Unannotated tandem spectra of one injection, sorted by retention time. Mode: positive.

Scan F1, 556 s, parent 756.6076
226.952=100.0% 265.967=89.1% 362.929=44.8% 447.275=48.3% 471.302=50.0% 687.565=42.0% 727.506=71.9% 753.499=42.0% 753.559=55.2% 753.571=54.0% 753.631=55.2% 754.015=42.5% 754.506=40.8% 754.627=58.1%

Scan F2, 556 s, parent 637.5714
129.989=33.3% 158.962=66.0% 226.955=100.0% 268.154=30.6% 283.047=30.6% 283.171=33.3% 311.289=44.9% 349.189=31.3% 362.927=51.7% 383.206=33.3% 433.248=31.3% 558.926=36.0% 590.279=34.0% 635.515=80.3%

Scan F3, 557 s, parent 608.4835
129.990=76.4% 139.108=60.4% 142.995=59.4% 163.047=47.1% 197.973=55.6% 226.946=100.0% 226.968=49.0% 254.170=45.3% 324.191=48.1% 348.222=60.4% 541.399=47.1% 590.064=74.5% 605.476=56.6% 606.479=68.8%

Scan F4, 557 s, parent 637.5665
158.965=29.8% 226.954=100.0% 265.965=18.2% 283.268=17.8% 285.189=13.7% 339.154=12.5% 362.926=29.4% 365.135=21.0% 430.911=25.5% 573.295=12.3% 601.938=12.3% 634.491=13.9% 634.512=17.3% 635.500=22.3%

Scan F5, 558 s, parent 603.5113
133.095=15.0% 158.962=32.0% 198.962=16.7% 226.952=31.7% 265.964=45.8% 310.252=15.7% 317.182=19.0% 331.185=17.3% 347.222=100.0% 348.223=24.5% 365.130=17.3% 382.249=17.3% 601.475=45.4% 601.558=19.9%

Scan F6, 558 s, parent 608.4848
129.989=81.8% 158.964=100.0% 197.981=76.8% 204.068=58.6% 241.047=58.6% 263.124=56.6% 265.960=91.9% 267.159=74.8% 350.225=77.8% 467.328=52.6% 589.415=66.7% 589.745=63.7% 606.430=55.6% 606.472=52.6%

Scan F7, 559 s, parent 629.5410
115.114=6.2% 130.000=6.1% 151.118=6.8% 217.081=7.7% 226.959=11.9% 310.907=7.4% 317.173=100.0% 317.243=6.5% 318.176=26.5% 345.204=6.4% 347.221=31.4% 599.771=7.6% 599.879=6.6% 627.099=7.8%

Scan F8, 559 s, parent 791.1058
226.953=17.6% 243.949=10.2% 439.854=8.2% 721.591=7.8% 756.529=100.0% 757.037=70.8% 757.528=52.4% 758.036=11.4% 758.534=8.3% 787.574=18.3% 787.609=12.3% 788.568=17.5% 789.549=15.1% 789.591=23.6%

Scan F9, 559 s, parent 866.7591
226.952=100.0% 242.929=28.2% 265.967=38.8% 362.931=43.1% 365.079=35.1% 430.915=53.7% 553.434=26.1% 606.432=29.8% 787.702=27.7% 804.539=27.7% 863.614=55.8% 863.722=44.7% 864.228=32.5% 864.647=32.5%

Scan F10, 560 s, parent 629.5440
158.975=6.8% 202.175=6.7% 233.090=6.7% 259.088=8.1% 317.173=100.0% 318.178=18.9% 319.177=7.1% 345.209=18.3% 347.215=19.7% 373.244=7.4% 388.843=6.7% 594.935=8.1% 608.873=6.8% 627.487=8.2%

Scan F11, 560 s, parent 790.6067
158.965=11.2% 226.952=20.1% 227.975=6.4% 312.254=6.8% 469.931=7.7% 756.049=7.9% 756.531=100.0% 757.028=62.3% 757.535=30.7% 758.031=15.3% 758.529=14.3% 787.575=15.4% 788.071=9.3% 788.581=22.3%

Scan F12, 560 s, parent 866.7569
129.991=43.5% 226.957=100.0% 265.968=44.7% 294.939=50.3% 304.974=46.0% 362.932=49.1% 429.283=36.6% 611.398=41.6% 612.393=42.2% 614.415=62.1% 832.592=53.4% 863.628=78.9% 863.691=39.1% 864.624=41.6%

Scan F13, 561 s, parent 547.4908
123.119=9.3% 133.104=10.7% 135.999=10.5% 152.134=9.5% 263.161=100.0% 264.166=25.6% 270.251=9.3% 278.973=9.3% 287.079=10.2% 483.980=9.3% 527.304=10.0% 529.768=10.2% 531.449=9.8% 545.478=9.5%

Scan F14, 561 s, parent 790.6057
226.955=9.1% 430.915=6.2% 502.890=5.5% 533.330=7.0% 721.547=6.2% 745.193=6.0% 756.526=100.0% 757.034=81.4% 757.529=28.0% 758.041=13.4% 758.511=5.9% 759.017=6.8% 787.569=16.4% 788.575=9.9%

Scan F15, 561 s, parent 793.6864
158.966=12.6% 226.952=18.4% 376.321=9.1% 482.307=9.2% 485.291=9.6% 514.322=8.5% 756.529=81.0% 757.028=100.0% 757.539=55.4% 758.036=23.6% 758.543=14.7% 759.055=8.5% 791.064=14.4% 791.567=8.2%

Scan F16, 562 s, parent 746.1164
115.110=18.9% 173.155=43.4% 185.140=31.9% 226.952=26.5% 231.198=43.4% 265.966=46.3% 360.243=17.7% 429.285=18.0% 709.385=20.7% 721.205=18.0% 742.026=20.3% 743.546=100.0% 744.170=28.9% 744.542=37.8%

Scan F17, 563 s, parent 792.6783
158.965=6.2% 182.037=5.5% 226.955=10.6% 319.190=8.7% 355.219=5.4% 483.268=6.6% 483.319=6.4% 756.529=100.0% 757.037=83.6% 757.533=57.2% 758.046=19.7% 758.542=5.9% 788.588=5.8% 789.019=5.4%

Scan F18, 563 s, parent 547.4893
97.916=6.2% 123.122=6.1% 127.078=6.7% 195.139=6.8% 243.111=6.1% 263.161=100.0% 264.165=11.2% 265.168=7.0% 271.190=6.1% 321.233=6.4% 333.204=7.7% 442.301=6.1% 447.275=5.8% 480.422=7.4%

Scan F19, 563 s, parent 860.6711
226.952=13.1% 265.965=18.6% 283.034=11.4% 351.369=12.1% 376.320=12.9% 547.351=13.1% 573.437=12.1% 757.040=11.7% 792.600=100.0% 793.602=43.0% 794.598=19.7% 856.694=18.6% 857.672=46.6% 858.650=27.1%

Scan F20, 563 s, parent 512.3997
147.047=54.4% 158.965=100.0% 175.953=64.6% 226.951=64.6% 227.141=67.1% 256.209=54.4% 268.160=54.4% 273.126=63.3% 279.130=54.4% 307.152=50.6% 321.194=64.6% 366.155=53.2% 454.991=62.0% 500.085=62.0%

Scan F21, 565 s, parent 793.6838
226.951=6.7% 229.952=4.2% 267.158=6.3% 395.249=5.3% 476.911=4.2% 485.285=6.4% 756.529=47.9% 757.033=100.0% 757.534=25.2% 758.030=14.6% 758.542=7.8% 761.035=5.1% 789.585=4.4% 791.594=4.4%

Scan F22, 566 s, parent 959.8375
191.114=44.8% 226.952=100.0% 278.713=46.2% 314.749=37.2% 335.252=37.9% 349.192=49.6% 362.930=60.7% 469.926=37.9% 485.445=42.1% 645.418=47.6% 776.559=41.4% 955.714=46.2% 957.720=77.2% 958.200=40.0%

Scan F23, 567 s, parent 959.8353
111.925=52.3% 130.009=39.2% 158.964=67.0% 216.922=67.7% 226.951=100.0% 362.915=51.6% 430.901=46.2% 544.375=47.7% 647.433=45.4% 659.484=44.6% 788.045=40.0% 834.088=40.0% 872.625=67.0% 955.687=75.4%

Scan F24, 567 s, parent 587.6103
105.070=86.6% 111.079=77.6% 151.960=79.1% 158.967=62.7% 161.024=77.6% 246.117=70.2% 264.958=83.6% 282.299=77.6% 289.178=77.6% 333.201=100.0% 334.201=67.2% 515.308=67.2% 580.581=64.2% 584.517=64.2%

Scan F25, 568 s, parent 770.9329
154.135=11.7% 158.966=57.9% 226.954=100.0% 227.961=12.1% 294.933=14.8% 362.929=26.9% 430.922=17.7% 485.333=16.2% 486.295=16.5% 515.335=25.2% 590.389=11.7% 736.458=12.9% 741.539=11.9% 744.819=11.9%

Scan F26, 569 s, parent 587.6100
129.986=60.7% 158.982=60.7% 181.951=65.2% 226.951=52.8% 287.158=100.0% 293.108=46.1% 305.231=48.3% 313.169=46.1% 340.253=65.2% 359.214=62.9% 521.417=58.4% 543.046=66.3% 573.904=47.2% 581.518=56.2%

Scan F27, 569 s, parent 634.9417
63.951=9.3% 158.965=50.9% 226.953=100.0% 227.959=13.6% 249.204=10.6% 265.964=11.2% 362.922=34.0% 430.911=21.2% 498.907=12.5% 562.037=8.5% 589.398=14.9% 589.761=9.6% 632.500=11.5% 632.893=8.7%

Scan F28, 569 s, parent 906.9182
158.966=26.8% 226.951=100.0% 294.937=27.1% 362.925=58.9% 430.916=97.1% 498.899=51.3% 566.893=50.0% 634.874=32.5% 702.855=36.9% 873.113=34.1% 873.625=32.2% 903.630=22.9% 903.682=24.2% 904.664=28.0%

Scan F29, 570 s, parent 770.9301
226.951=100.0% 262.254=14.3% 265.964=19.1% 362.925=67.5% 430.913=47.9% 439.332=8.7% 498.904=17.8% 513.378=11.3% 566.894=9.6% 752.604=9.6% 767.605=15.5% 768.030=11.6% 768.594=10.5% 769.046=13.5%

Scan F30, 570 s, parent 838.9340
129.981=10.7% 158.964=40.0% 226.951=100.0% 237.114=9.0% 263.152=8.7% 265.965=12.3% 283.134=8.9% 294.943=11.5% 362.927=12.9% 430.915=16.6% 559.442=8.7% 802.086=13.8% 802.133=9.2% 835.056=10.9%

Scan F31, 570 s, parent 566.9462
149.018=8.2% 158.963=31.5% 215.095=9.5% 226.953=100.0% 227.963=8.2% 228.964=11.1% 265.146=8.5% 282.121=10.0% 282.284=9.1% 310.324=8.9% 311.309=12.4% 449.232=8.2% 563.480=9.8% 565.043=9.3%

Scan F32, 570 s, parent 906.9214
158.968=13.2% 226.953=100.0% 362.928=25.4% 430.921=53.3% 498.904=29.3% 566.893=23.7% 566.943=10.7% 634.870=24.0% 702.866=12.0% 770.843=32.2% 771.846=12.9% 872.619=19.5% 873.106=15.7% 904.699=14.4%

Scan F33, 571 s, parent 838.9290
158.976=42.7% 226.968=100.0% 227.979=8.8% 243.110=8.3% 294.964=12.1% 302.726=7.4% 362.957=34.5% 430.948=15.7% 431.963=8.4% 507.212=7.8% 546.404=7.4% 757.092=15.7% 802.643=7.6% 836.130=10.6%

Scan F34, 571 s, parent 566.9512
115.007=11.0% 143.110=11.0% 158.977=100.0% 167.023=12.5% 216.935=12.5% 226.968=72.6% 227.969=20.2% 228.972=10.7% 240.059=13.2% 282.294=16.2% 283.306=11.5% 362.949=10.7% 364.957=11.5% 492.360=11.0%

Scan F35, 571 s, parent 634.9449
83.104=9.6% 90.984=7.7% 112.058=11.1% 148.969=7.9% 158.976=34.6% 161.147=7.9% 226.969=100.0% 230.956=8.8% 342.976=8.9% 365.159=11.2% 473.235=9.1% 525.390=11.2% 535.079=8.2% 536.884=10.0%

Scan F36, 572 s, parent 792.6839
129.999=21.3% 158.976=36.2% 197.984=26.8% 226.971=53.0% 265.979=19.3% 313.226=16.3% 469.988=16.8% 756.582=100.0% 757.087=71.8% 757.588=77.6% 758.088=40.3% 759.086=18.8% 789.621=16.8% 790.406=15.2%

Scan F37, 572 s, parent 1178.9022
141.012=12.9% 158.979=12.5% 167.093=13.2% 226.968=100.0% 265.985=20.1% 278.161=13.9% 287.026=12.7% 301.236=16.4% 358.053=12.5% 362.956=57.5% 430.946=41.3% 498.939=16.6% 566.928=21.0% 634.928=14.8%

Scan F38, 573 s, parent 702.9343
90.983=7.2% 101.099=7.2% 121.970=7.4% 158.977=41.2% 159.986=7.2% 180.148=7.0% 226.969=100.0% 227.971=13.7% 267.044=7.6% 294.959=7.3% 362.955=26.2% 365.168=10.4% 430.953=14.2% 699.581=8.4%

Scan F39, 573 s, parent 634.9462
90.983=12.7% 158.976=56.2% 225.135=10.1% 226.971=100.0% 228.980=11.0% 309.052=11.6% 337.138=11.9% 345.230=11.0% 349.229=10.6% 355.222=10.1% 362.954=12.3% 364.958=10.3% 589.799=11.0% 590.130=12.3%

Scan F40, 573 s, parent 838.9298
120.999=6.4% 139.971=6.2% 158.977=41.0% 198.130=5.9% 226.969=100.0% 227.967=7.4% 266.995=6.1% 362.955=32.9% 366.937=5.9% 430.951=13.5% 566.934=9.1% 699.565=5.8% 835.654=7.3% 836.669=5.9%

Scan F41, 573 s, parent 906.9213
158.976=30.3% 193.126=6.0% 226.968=100.0% 227.972=8.0% 283.036=7.3% 287.018=12.5% 362.954=21.2% 430.948=23.0% 490.993=6.2% 748.612=6.0% 869.598=6.5% 873.153=6.2% 904.753=7.8% 905.263=6.2%

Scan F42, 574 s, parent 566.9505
106.061=10.9% 158.964=53.8% 161.026=10.5% 190.158=13.7% 225.027=10.5% 226.952=100.0% 227.955=11.1% 268.169=10.5% 294.941=23.7% 304.175=12.2% 309.340=11.1% 310.315=11.8% 365.141=11.8% 375.254=10.9%

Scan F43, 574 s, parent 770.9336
158.962=32.6% 159.969=9.0% 221.923=5.5% 226.951=100.0% 227.957=12.4% 294.942=12.7% 362.926=12.5% 376.025=5.8% 379.263=5.8% 430.922=10.4% 437.187=5.6% 631.466=5.8% 648.449=6.0% 768.560=7.5%

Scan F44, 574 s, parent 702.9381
158.965=43.1% 159.965=7.4% 200.969=5.1% 226.951=100.0% 227.956=6.6% 294.942=25.4% 362.928=48.3% 365.131=5.2% 430.915=29.0% 431.916=5.3% 432.922=8.5% 498.903=10.6% 566.895=7.7% 701.407=5.0%

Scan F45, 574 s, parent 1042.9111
226.951=93.8% 362.922=50.6% 430.913=100.0% 498.899=71.0% 566.887=62.2% 634.872=45.9% 634.965=26.6% 702.864=26.6% 770.853=61.8% 775.357=31.3% 838.842=36.3% 906.837=48.7% 908.445=29.3% 1039.797=34.7%

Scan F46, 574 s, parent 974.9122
158.963=16.8% 226.954=56.8% 294.938=10.5% 362.926=100.0% 430.914=75.0% 498.901=18.8% 566.886=52.2% 634.871=20.2% 702.864=47.5% 703.864=12.8% 770.845=12.6% 838.831=20.3% 906.836=10.4% 907.470=17.1%

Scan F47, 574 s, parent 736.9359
158.965=44.9% 159.980=13.1% 226.952=100.0% 265.959=16.3% 362.928=29.9% 373.942=11.5% 430.913=13.6% 498.896=13.8% 540.429=11.1% 566.907=10.6% 597.530=10.9% 707.381=10.6% 719.480=11.9% 719.987=11.1%

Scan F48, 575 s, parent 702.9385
90.980=7.4% 158.974=23.1% 160.987=5.0% 173.112=5.4% 226.965=100.0% 227.971=9.2% 228.976=4.8% 260.968=5.3% 265.975=5.3% 294.958=11.3% 362.949=33.9% 430.932=8.1% 606.396=5.9% 701.047=5.4%

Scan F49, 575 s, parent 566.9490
90.981=11.5% 118.889=9.6% 124.947=10.7% 155.078=10.9% 156.854=8.7% 158.973=68.7% 160.975=8.5% 226.964=100.0% 228.969=13.1% 254.281=9.3% 310.321=16.3% 362.949=10.9% 431.014=10.0% 565.167=8.5%

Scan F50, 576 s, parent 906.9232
158.975=53.1% 160.841=5.4% 226.964=100.0% 227.079=4.6% 230.985=4.9% 287.005=13.9% 294.957=12.3% 347.236=4.6% 362.949=44.1% 430.937=43.8% 444.968=5.6% 498.932=18.0% 566.919=12.8% 634.913=8.5%

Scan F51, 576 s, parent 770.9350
158.974=15.6% 226.965=100.0% 294.957=10.0% 362.946=32.4% 363.948=4.2% 430.937=31.8% 431.940=6.6% 498.932=16.5% 499.941=4.9% 566.919=9.5% 634.915=4.6%

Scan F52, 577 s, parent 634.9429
90.984=6.7% 146.039=4.1% 158.973=59.0% 160.979=4.1% 218.954=4.2% 226.965=100.0% 228.971=5.0% 361.063=4.4% 362.947=10.4% 430.935=8.7% 631.981=4.4%

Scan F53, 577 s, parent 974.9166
158.972=23.2% 226.965=85.4% 226.998=9.3% 294.956=21.4% 362.948=76.6% 430.940=100.0% 432.935=8.0% 498.927=51.5% 499.928=8.4% 566.919=36.6% 634.916=26.0% 702.901=49.6% 770.894=13.3% 838.880=28.8%

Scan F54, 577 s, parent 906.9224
158.973=10.5% 226.965=100.0% 294.957=7.1% 362.947=59.3% 363.949=7.5% 430.938=64.5% 498.929=41.2% 566.920=31.5% 634.908=19.6% 635.909=6.6% 702.900=31.0% 770.894=17.6% 771.899=7.6% 873.159=9.6%

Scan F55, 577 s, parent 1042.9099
158.973=22.1% 226.965=100.0% 227.968=6.7% 228.969=4.8% 287.007=5.3% 294.955=11.7% 362.945=43.4% 363.947=4.2% 430.938=26.3% 498.929=17.5% 566.919=13.8% 634.914=12.3% 702.912=5.1% 838.895=4.3%

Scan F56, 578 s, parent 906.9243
90.977=4.1% 158.965=35.1% 226.952=100.0% 286.987=6.0% 294.937=8.7% 362.925=26.1% 430.913=22.1% 498.902=9.4% 566.891=5.0% 702.862=5.5%

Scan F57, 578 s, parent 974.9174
158.963=26.3% 226.951=98.7% 294.937=17.8% 362.929=89.4% 363.925=12.5% 430.914=100.0% 431.915=16.9% 498.900=47.9% 566.886=47.7% 634.875=25.2% 702.865=54.5% 770.854=30.4% 838.838=27.3% 911.489=12.8%

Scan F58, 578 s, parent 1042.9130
158.964=13.5% 226.951=100.0% 294.936=20.9% 362.924=51.1% 430.911=84.9% 431.919=10.9% 498.903=52.1% 566.897=26.0% 634.875=45.3% 702.861=27.7% 770.847=45.2% 771.857=13.8% 838.837=22.6% 906.819=29.5%

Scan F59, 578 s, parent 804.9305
158.963=29.9% 226.951=100.0% 227.952=12.4% 252.049=6.9% 294.940=9.2% 352.229=6.9% 362.926=64.0% 430.911=57.5% 498.901=30.9% 566.885=39.9% 634.875=16.8% 702.863=19.2% 770.849=14.1% 801.593=6.6%

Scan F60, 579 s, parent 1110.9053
158.964=13.8% 226.952=100.0% 362.926=50.2% 430.914=98.2% 431.913=18.8% 498.901=66.2% 566.886=66.9% 634.874=39.2% 702.861=41.1% 770.848=28.1% 838.832=39.7% 906.825=19.2% 907.823=15.0% 974.811=27.9%

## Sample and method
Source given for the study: LapTop
Acquired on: maXis
Study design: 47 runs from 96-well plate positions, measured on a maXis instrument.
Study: LapTop v2
